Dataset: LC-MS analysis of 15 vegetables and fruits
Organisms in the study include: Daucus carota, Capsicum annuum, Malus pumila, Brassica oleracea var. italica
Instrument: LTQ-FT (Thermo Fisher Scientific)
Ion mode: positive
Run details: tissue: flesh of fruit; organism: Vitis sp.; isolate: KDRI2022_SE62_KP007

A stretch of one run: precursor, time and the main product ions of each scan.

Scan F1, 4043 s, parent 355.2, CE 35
strong (>30%): 313.8 337.3
medium (5-30%): 319.3 331.7
weak (<5%): 267.2 297.2 327.1

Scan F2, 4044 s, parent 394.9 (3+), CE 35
strong (>30%): 377.3
medium (5-30%): 376.2
weak (<5%): 292.9 304.3 307.2 335.1 337.2 359.2

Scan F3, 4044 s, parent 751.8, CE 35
strong (>30%): 303.2 359.2 378.7 469.3 475.3 585.6 627.4 652.7 678.1 693.2 714.8 718.7 724.3
medium (5-30%): 689.5

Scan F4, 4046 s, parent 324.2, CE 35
strong (>30%): 268.1
weak (<5%): 212.1

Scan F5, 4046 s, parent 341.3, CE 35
strong (>30%): 325.2
weak (<5%): 307.2

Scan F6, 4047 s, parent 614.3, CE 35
strong (>30%): 381.2 570.2 596.7 605.4
medium (5-30%): 341.6 351.5 353.1 434.1 449.2 566.5 569.2 586.0 591.1 595.8

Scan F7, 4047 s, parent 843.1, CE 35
strong (>30%): 328.8 565.4 569.6 588.4 677.8 694.4 772.5 782.7 804.7 805.8 807.7 833.9 842.8
medium (5-30%): 454.2

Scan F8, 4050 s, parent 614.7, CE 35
strong (>30%): 178.8 499.9 501.8 534.6 536.6 578.9 583.4 596.2 597.3 610.8
medium (5-30%): 398.0 493.1 535.5 565.2

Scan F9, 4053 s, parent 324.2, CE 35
strong (>30%): 268.1
weak (<5%): 212.1

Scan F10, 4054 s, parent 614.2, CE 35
strong (>30%): 223.1 344.1 367.1 483.5 484.7 493.5 499.2 517.9 534.9 555.5 567.8 581.7 596.4 614.0

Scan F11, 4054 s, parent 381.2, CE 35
strong (>30%): 363.3
medium (5-30%): 251.2 321.2 323.3 362.6
weak (<5%): 193.0 239.2 253.3 291.0 293.2 307.1 309.3 335.1 345.2

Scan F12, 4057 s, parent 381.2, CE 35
strong (>30%): 363.2
medium (5-30%): 293.3
weak (<5%): 209.0 223.1 237.1 267.3 281.1 291.6 308.2 321.3 323.3 335.4

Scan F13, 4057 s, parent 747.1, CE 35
strong (>30%): 353.2 474.4 538.4 687.6 688.3 693.2 710.4 716.3 728.3
medium (5-30%): 247.1 259.2 530.9 711.0 729.0

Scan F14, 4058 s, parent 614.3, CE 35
strong (>30%): 582.9 596.1 604.6
medium (5-30%): 307.4 343.1 400.5 468.0 484.2 516.3 536.4 552.5 557.6 560.3 577.7

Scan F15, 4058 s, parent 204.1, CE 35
strong (>30%): 113.9 125.9 138.0 143.9 167.9 186.0
medium (5-30%): 84.0 95.9 150.1 156.0
weak (<5%): 96.9 126.9 144.9 162.0

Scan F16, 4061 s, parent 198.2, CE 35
strong (>30%): 68.9 80.9 82.9 94.9 96.9 106.8 121.0 180.1
medium (5-30%): 72.0 78.8 92.9 99.9 110.7 114.0

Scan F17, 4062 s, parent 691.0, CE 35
strong (>30%): 325.2 347.2 427.2 437.1 499.2 510.6 528.8 536.9 547.6 571.5 602.9 616.4 653.3 673.0

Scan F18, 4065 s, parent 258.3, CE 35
strong (>30%): 240.2
weak (<5%): 230.1

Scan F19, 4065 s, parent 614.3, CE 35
strong (>30%): 207.8 406.2 441.5 442.9 489.5 538.9 554.2 564.1 564.8 568.3 570.4 594.4 595.5 596.4

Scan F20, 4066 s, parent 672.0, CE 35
strong (>30%): 383.3 395.4 399.4 428.1 499.4 611.4 625.6 653.2 654.5
medium (5-30%): 469.1 473.2 481.3 597.2 630.7

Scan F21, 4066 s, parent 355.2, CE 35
strong (>30%): 337.2
medium (5-30%): 313.8
weak (<5%): 223.1 267.1 281.0 297.3 309.0 319.3 331.6

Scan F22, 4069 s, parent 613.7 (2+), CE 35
strong (>30%): 293.5 353.3 357.1 371.3 386.3 401.4 423.5 441.4 455.1 523.9 567.9 577.8 596.9 713.0

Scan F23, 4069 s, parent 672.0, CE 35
strong (>30%): 299.0 325.1 390.9 419.6 465.3 483.2 488.9 491.3 512.2 636.0 642.3 643.6 652.8 653.5

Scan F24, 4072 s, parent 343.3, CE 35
strong (>30%): 325.3
weak (<5%): 307.3

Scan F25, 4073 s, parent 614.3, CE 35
strong (>30%): 484.1 596.1
medium (5-30%): 308.4 341.2 371.3 394.1 413.5 425.9 426.5 477.5 494.1 555.9 578.6 597.4

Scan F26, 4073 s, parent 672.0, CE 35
strong (>30%): 290.9 323.9 383.3 409.1 433.2 441.5 455.2 513.3 531.9 552.0 611.0 632.4 653.3 657.2

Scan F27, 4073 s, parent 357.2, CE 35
strong (>30%): 339.2
medium (5-30%): 321.3
weak (<5%): 209.1 245.2 269.0 283.2 315.2 316.0

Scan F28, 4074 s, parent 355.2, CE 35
strong (>30%): 313.8 337.3
medium (5-30%): 319.3 331.6
weak (<5%): 157.0 211.2 225.2 243.1 255.1 279.2 281.2 297.2 327.2 345.8

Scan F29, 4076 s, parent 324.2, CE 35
strong (>30%): 268.1
weak (<5%): 212.1

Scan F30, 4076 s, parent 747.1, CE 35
strong (>30%): 258.5 310.9 339.1 374.4 556.7 658.6 665.4 678.9 705.1 706.1 710.2 714.1 728.6 729.7

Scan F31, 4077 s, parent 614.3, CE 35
strong (>30%): 567.5 575.9 594.7 595.9
medium (5-30%): 268.3 335.5 352.6 426.4 437.6 500.2 529.5 568.1 584.1 596.9

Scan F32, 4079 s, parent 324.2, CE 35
strong (>30%): 268.2
weak (<5%): 212.1

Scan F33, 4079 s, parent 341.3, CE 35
strong (>30%): 323.3
weak (<5%): 121.0 135.0 247.3 305.3

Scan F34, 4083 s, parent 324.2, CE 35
strong (>30%): 268.1
weak (<5%): 212.0

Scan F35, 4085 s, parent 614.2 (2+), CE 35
strong (>30%): 534.8 553.4 568.6 596.3 597.3
medium (5-30%): 230.1 283.0 415.4 452.5 517.4 523.8 541.9 555.2 567.6

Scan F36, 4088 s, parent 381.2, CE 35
strong (>30%): 363.3
medium (5-30%): 321.2 323.2
weak (<5%): 223.1 237.1 279.2 293.3 307.2 335.1 340.1 345.3 353.3 364.4 371.8

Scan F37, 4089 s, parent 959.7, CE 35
strong (>30%): 928.6 941.2
medium (5-30%): 400.9 607.7 631.1 917.6 929.9

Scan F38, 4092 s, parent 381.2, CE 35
strong (>30%): 363.3
medium (5-30%): 321.1 323.3
weak (<5%): 192.9 209.2 237.1 251.2 267.1 290.6 293.0 345.0 353.4 372.5

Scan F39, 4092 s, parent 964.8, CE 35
strong (>30%): 421.3 755.3 857.8 872.0 918.8 928.3 941.1
medium (5-30%): 614.4 658.6 936.0

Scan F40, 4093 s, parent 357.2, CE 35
strong (>30%): 339.3
medium (5-30%): 283.2 321.1
weak (<5%): 123.0 208.9 243.2 245.3 315.9

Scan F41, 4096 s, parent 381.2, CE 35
strong (>30%): 363.3
medium (5-30%): 321.1 364.2
weak (<5%): 193.1 209.1 251.2 281.1 283.2 290.9 293.3 307.2 323.2 335.2 337.2

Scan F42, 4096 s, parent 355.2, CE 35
strong (>30%): 313.9 337.3
weak (<5%): 224.9 243.2 253.1 261.1 265.3 267.0 280.9 297.2 309.3 319.4 331.7

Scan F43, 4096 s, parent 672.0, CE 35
strong (>30%): 383.5 443.2 451.4 463.2 506.7 511.5 548.9 567.4 593.5 614.9 636.0 638.3 639.6 653.4

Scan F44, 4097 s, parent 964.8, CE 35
strong (>30%): 467.4 862.9 942.3

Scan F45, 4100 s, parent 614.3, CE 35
strong (>30%): 379.2 567.5 595.6 596.6
medium (5-30%): 216.3 268.0 381.1 386.4 465.6 473.4 515.5 537.6 554.7 568.5

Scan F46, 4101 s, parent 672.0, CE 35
strong (>30%): 199.4 249.0 327.1 384.3 427.4 441.4 534.3 572.1 611.4 613.3 626.7 653.4 654.1 657.0

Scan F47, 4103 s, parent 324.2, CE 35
strong (>30%): 268.2
weak (<5%): 212.0

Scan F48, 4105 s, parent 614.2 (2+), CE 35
strong (>30%): 238.0 489.9 534.7 551.3 553.5 554.8 586.5 595.4 597.1 988.7
medium (5-30%): 441.3 455.4 544.5 596.2

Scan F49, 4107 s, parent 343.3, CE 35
strong (>30%): 325.2
weak (<5%): 307.2

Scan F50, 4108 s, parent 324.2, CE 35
strong (>30%): 268.1
weak (<5%): 212.1

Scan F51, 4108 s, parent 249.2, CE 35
strong (>30%): 114.9 172.9
medium (5-30%): 100.8 116.9 174.9 231.0
weak (<5%): 158.8 189.0 191.1 193.1 203.2

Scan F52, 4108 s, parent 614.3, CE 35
strong (>30%): 309.3 441.5 455.4 470.0 493.3 497.4 520.3 595.7 596.5 605.5
medium (5-30%): 223.2 484.5 551.3 557.7

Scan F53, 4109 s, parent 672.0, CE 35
strong (>30%): 204.9 349.1 367.1 439.3 453.1 455.3 485.4 564.3 585.4 610.4 611.1 653.4 654.0 662.4

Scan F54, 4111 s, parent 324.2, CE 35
strong (>30%): 268.2
weak (<5%): 212.1

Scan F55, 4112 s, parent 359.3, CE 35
strong (>30%): 341.2
medium (5-30%): 197.1 225.2 251.3 285.1 323.3
weak (<5%): 133.1 265.0 271.2 274.8 299.2 313.2 327.3 359.2

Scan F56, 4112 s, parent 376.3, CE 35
strong (>30%): 341.3 345.3 358.0 359.1
medium (5-30%): 157.0 208.9 223.3 286.2 313.1 315.8 327.4 331.5 334.9 346.1

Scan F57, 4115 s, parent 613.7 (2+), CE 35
strong (>30%): 429.4 533.6 555.5 572.6 596.1
medium (5-30%): 221.2 269.2 285.1 318.2 369.2 540.8 545.1 583.4 596.9

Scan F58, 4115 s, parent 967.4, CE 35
strong (>30%): 664.7 906.1 948.8
medium (5-30%): 351.1 920.6

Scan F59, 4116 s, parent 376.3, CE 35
strong (>30%): 341.3 358.1 359.2
medium (5-30%): 217.1 237.3 269.2 313.7 327.2 330.5 331.3 332.3 334.6 338.0 345.1

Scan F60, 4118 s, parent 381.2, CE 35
strong (>30%): 363.2
medium (5-30%): 321.2 323.3
weak (<5%): 193.0 208.9 237.2 267.2 291.1 293.2 308.2 319.4 335.3 358.1 364.0
